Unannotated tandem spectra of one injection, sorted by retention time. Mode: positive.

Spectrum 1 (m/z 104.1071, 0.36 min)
<peaks>
86.0659|16
87.0380|11
104.1084|100
</peaks>

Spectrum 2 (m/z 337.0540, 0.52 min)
<peaks>
76.0415|53
84.0480|100
186.0586|53
193.0163|44
203.0557|56
219.0407|53
221.9978|27
234.9131|73
248.0290|53
249.9935|53
253.0417|27
259.9706|27
266.9625|49
291.0359|73
300.0587|40
335.1144|64
</peaks>

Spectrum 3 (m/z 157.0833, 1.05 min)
<peaks>
97.0276|9
98.9805|6
105.0345|6
106.9927|20
112.0759|6
134.0119|5
140.9845|9
142.9518|5
155.0486|7
157.0826|100
</peaks>

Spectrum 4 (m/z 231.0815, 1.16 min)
<peaks>
168.0051|13
231.0840|100
</peaks>

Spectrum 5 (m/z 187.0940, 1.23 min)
<peaks>
105.0334|64
111.0812|7
118.9401|7
120.0793|7
136.9561|11
141.9630|12
142.9919|13
146.0592|7
148.1171|13
153.9585|11
158.9985|16
159.0407|14
163.0419|25
163.9364|7
172.9683|13
173.0114|7
173.0582|11
174.1064|11
177.0038|19
181.9459|8
183.0373|11
187.0953|100
</peaks>

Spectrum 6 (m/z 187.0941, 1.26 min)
<peaks>
81.0674|6
105.0362|31
106.0359|9
118.0631|8
121.9708|5
128.9503|9
131.0840|5
140.9853|5
143.0035|6
143.0256|9
146.0428|5
146.0607|6
146.9621|5
147.0456|9
149.0275|8
159.9710|6
163.0800|6
169.0618|7
174.9896|5
177.0514|5
181.9534|14
187.0920|100
</peaks>

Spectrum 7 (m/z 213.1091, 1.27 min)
<peaks>
104.9631|9
106.9434|7
125.9866|12
126.0110|14
126.9875|16
213.1072|100
</peaks>

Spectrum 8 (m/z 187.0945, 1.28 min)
<peaks>
107.0468|11
126.0900|7
140.1049|8
143.0727|8
144.0807|21
146.0615|33
159.9669|7
163.9432|16
164.1187|7
171.0931|8
181.9376|9
187.0941|100
</peaks>

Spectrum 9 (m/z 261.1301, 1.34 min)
<peaks>
84.0808|8
124.1102|9
131.0745|7
137.0191|7
177.0529|16
178.0596|8
199.0452|4
224.9413|7
242.1265|7
249.0669|8
261.1291|100
</peaks>

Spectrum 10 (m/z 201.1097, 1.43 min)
<peaks>
188.9777|9
201.1116|100
</peaks>

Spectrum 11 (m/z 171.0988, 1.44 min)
<peaks>
87.9958|6
105.0344|43
113.0306|10
116.9866|5
123.0444|5
125.0985|4
129.0578|9
143.0033|8
147.0399|4
148.9623|6
148.9821|7
150.0113|7
152.9729|6
153.0856|5
154.9648|10
155.0040|10
155.0688|5
162.0101|10
162.0330|7
171.1005|100
</peaks>

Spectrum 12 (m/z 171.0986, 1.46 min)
<peaks>
101.0541|3
105.0326|8
109.0664|3
115.0758|4
119.0281|3
124.0472|3
140.0531|3
145.0303|3
145.0815|2
147.0489|7
150.0212|7
153.0233|3
154.9394|2
158.9715|3
158.9934|2
159.9849|3
165.0556|5
171.0988|100
</peaks>

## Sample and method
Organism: Citrus sinensis
Acquired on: maXis 4G
Sample: extract: ethanol (100%); material: leaf
Dataset: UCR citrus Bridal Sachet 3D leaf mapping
